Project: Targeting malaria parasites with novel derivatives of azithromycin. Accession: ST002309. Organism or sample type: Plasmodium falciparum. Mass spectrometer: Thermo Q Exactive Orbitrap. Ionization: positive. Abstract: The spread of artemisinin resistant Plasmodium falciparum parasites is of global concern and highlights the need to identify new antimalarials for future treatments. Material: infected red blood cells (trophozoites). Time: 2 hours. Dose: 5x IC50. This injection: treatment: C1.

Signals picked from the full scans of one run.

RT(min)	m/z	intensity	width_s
3.21	340.881	1.8e5	144
3.33	351.250	2.0e5	109
3.49	819.513	1.7e5	10
3.51	799.543	4.5e5	12
3.51	171.113	2.3e5	23
3.51	793.498	1.7e5	10
3.53	771.514	6.4e5	10
3.53	797.530	6.0e5	11
3.53	795.514	2.7e5	10
3.54	1030.803	5.7e5	10
3.54	1004.788	5.0e5	10
3.54	843.592	2.9e5	11
3.54	213.099	2.7e5	21
3.54	1002.770	1.8e5	10
3.56	792.573	5.1e6	10
3.56	766.558	4.6e6	11
3.56	794.588	3.0e6	11
3.56	764.542	1.3e6	12
3.56	816.572	8.4e5	10
3.56	749.531	5.4e5	9
3.56	1032.818	3.5e5	10
3.56	777.558	3.1e5	13
3.56	88.064	2.7e5	9
3.56	85.173	2.5e5	7
3.56	769.498	2.0e5	10
3.57	603.532	8.5e5	12
3.57	605.547	7.7e5	12
3.57	575.501	2.5e5	14
3.59	840.571	9.8e5	12
3.59	842.587	5.4e5	10
3.59	1028.788	3.2e5	10
3.59	601.516	3.0e5	12
3.60	790.558	6.5e6	12
3.60	812.543	4.5e6	12
3.60	814.557	2.1e6	12
3.60	838.557	1.8e6	11
3.60	836.542	1.7e6	11
3.60	810.527	1.5e6	12
3.60	762.526	1.4e6	11
3.60	786.527	1.2e6	12
3.60	577.517	1.1e6	14
3.60	784.511	5.4e5	13
3.60	834.525	4.7e5	14
3.60	776.548	4.2e5	15
3.60	692.521	3.8e5	12
3.60	775.546	3.5e5	11
3.60	808.511	2.8e5	17
3.60	90.282	2.7e5	11
3.60	780.571	2.4e5	9
3.60	865.578	1.7e5	8
3.60	87.951	1.7e5	10
3.62	788.542	4.0e6	12
3.62	882.605	8.9e5	12
3.62	87.840	3.7e5	11
3.62	87.616	2.2e5	10
3.62	930.605	1.7e5	10
3.63	854.573	3.1e5	9
3.63	904.590	2.6e5	10
3.63	214.091	1.9e5	17
3.65	880.590	3.9e5	11
3.65	666.601	1.8e5	6
3.66	551.504	3.8e5	7
3.66	626.572	3.6e5	9
3.66	1194.816	2.4e5	7
3.68	612.555	6.3e6	9
3.68	638.571	6.1e6	8
3.68	640.586	3.8e6	8
3.68	660.555	2.0e6	8
3.68	662.570	1.4e6	9
3.68	658.540	8.9e5	8
3.68	686.571	7.4e5	9
3.68	632.524	5.9e5	8
3.68	339.287	5.4e5	9
3.68	584.525	4.8e5	7
3.68	87.399	3.2e5	5
3.68	598.541	3.0e5	6
3.68	656.524	2.4e5	6
3.68	624.555	2.3e5	6
3.70	614.570	3.1e6	8
3.70	636.555	3.0e6	8
3.70	586.541	2.0e6	10
3.70	610.540	1.9e6	8
3.70	634.540	1.8e6	9
3.70	688.585	6.2e5	9
3.70	769.553	6.0e5	22
3.70	579.533	4.9e5	10
3.70	664.585	4.5e5	9
3.70	608.524	4.3e5	6
3.70	778.567	3.4e5	15
3.70	751.544	2.8e5	6
3.70	647.459	2.7e5	7
3.70	646.615	2.6e5	10
3.70	876.799	1.9e5	14
3.70	898.783	1.8e5	10
3.70	641.303	1.8e5	7
3.70	669.334	1.8e5	7
3.71	648.628	7.1e5	10
3.71	538.520	4.8e5	9
3.71	654.331	2.6e5	8
3.71	765.530	2.2e5	4
